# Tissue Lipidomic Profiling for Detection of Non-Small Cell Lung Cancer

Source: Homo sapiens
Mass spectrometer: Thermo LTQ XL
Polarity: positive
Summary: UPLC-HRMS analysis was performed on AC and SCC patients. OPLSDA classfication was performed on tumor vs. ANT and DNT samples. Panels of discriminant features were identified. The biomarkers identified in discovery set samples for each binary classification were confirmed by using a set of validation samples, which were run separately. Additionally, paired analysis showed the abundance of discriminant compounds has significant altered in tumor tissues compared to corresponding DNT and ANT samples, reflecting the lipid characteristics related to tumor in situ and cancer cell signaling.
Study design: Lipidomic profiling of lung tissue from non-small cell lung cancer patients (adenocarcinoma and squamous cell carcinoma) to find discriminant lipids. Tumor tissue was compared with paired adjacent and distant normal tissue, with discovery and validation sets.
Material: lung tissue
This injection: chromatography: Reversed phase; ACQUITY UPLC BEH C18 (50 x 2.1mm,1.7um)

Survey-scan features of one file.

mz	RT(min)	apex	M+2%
367.3356	5.44	8.6e5	-
714.5061	5.46	6.7e6	-
584.5608	5.46	4.9e6	-
797.5301	5.46	4.6e6	-
130.0861	5.46	1.4e6	-
830.6793	5.46	1.3e6	-
279.2315	5.46	1.1e6	-
146.0809	5.46	9.2e5	-
929.5952	5.46	8.7e5	-
907.5283	5.46	8.4e5	-
1191.7877	5.46	7.7e5	-
835.5326	5.48	5.1e6	-
124.9999	5.48	5.0e6	-
853.5608	5.48	4.6e6	-
552.4972	5.48	1.3e6	-
298.2736	5.48	1.0e6	-
517.4287	5.48	8.1e5	-
810.5273	5.51	8.2e6	-
281.2664	5.51	1.4e6	-
534.4876	5.51	1.4e6	-
734.5682	5.51	1.3e6	-
794.5071	5.51	1.3e6	-
384.3466	5.53	6.6e6	-
829.5173	5.53	6.3e6	-
607.3905	5.53	4.3e6	-
822.6002	5.53	3.1e6	-
651.5353	5.53	2.5e6	-
757.6285	5.53	2.4e6	-
829.6766	5.53	2.2e6	-
274.2737	5.53	1.9e6	-
756.6458	5.53	1.9e6	-
663.4529	5.53	1.7e6	-
635.5141	5.53	1.6e6	-
389.3045	5.53	1.4e6	-
861.5481	5.55	7.8e6	-
756.6098	5.55	4.2e6	-
564.5192	5.55	2.3e6	-
124.0869	5.55	1.7e6	-
756.4615	5.55	1.6e6	-
624.4170	5.55	1.5e6	-
158.1174	5.55	1.2e6	-
755.9963	5.55	1.1e6	-
805.6174	5.55	9.5e5	-
415.2111	5.55	9.0e5	-
1192.8017	5.57	3.4e6	-
752.5202	5.57	1.4e6	-
167.0126	5.57	1.1e6	-
843.5893	5.57	9.7e5	-
186.1486	5.57	9.6e5	-
214.1799	5.57	9.3e5	-
536.1648	5.59	9.1e6	32
778.5348	5.59	6.3e6	-
769.5001	5.59	1.3e6	-
112.0871	5.59	1.1e6	-
494.5658	5.59	1.1e6	-
259.1690	5.59	8.6e5	-
739.5067	5.61	2.2e6	-
146.0598	5.61	1.5e6	-
757.6146	5.61	1.1e6	-
709.6444	5.61	1.0e6	-
149.0231	5.61	1.0e6	-
883.5301	5.61	9.9e5	-
760.5121	5.63	1.1e7	-
586.4381	5.63	9.1e6	9
880.5785	5.63	2.6e6	-
235.1802	5.63	7.8e5	-
747.5159	5.65	1.1e7	-
806.6480	5.65	6.5e6	-
806.6323	5.65	6.2e6	-
137.0457	5.65	4.8e6	-
863.5524	5.65	1.6e6	-
821.5873	5.65	1.6e6	-
226.1799	5.65	1.1e6	-
201.8900	5.65	1.1e6	-
849.6174	5.65	1.1e6	-
171.1489	5.65	1.0e6	-
822.5294	5.65	9.3e5	-
545.4823	5.65	7.8e5	-
558.4721	5.67	3.3e6	-
572.4875	5.67	2.7e6	-
296.2581	5.67	2.2e6	-
102.1280	5.67	2.1e6	-
549.4122	5.69	1.1e7	-
828.5495	5.69	7.7e6	-
383.3153	5.69	3.8e6	-
445.3672	5.69	1.7e6	-
587.5071	5.69	1.4e6	-
172.2057	5.69	1.1e6	-
369.4282	5.69	8.7e5	-
132.8661	5.69	8.3e5	-
786.5273	5.71	9.2e6	-
355.2837	5.71	8.7e6	-
565.3862	5.71	6.3e6	-
820.5848	5.71	2.6e6	-
201.6392	5.71	2.3e6	-
151.0613	5.71	2.2e6	-
864.6221	5.71	2.1e6	-
228.1956	5.71	1.7e6	-
716.5562	5.71	1.6e6	-
844.5233	5.71	1.4e6	-
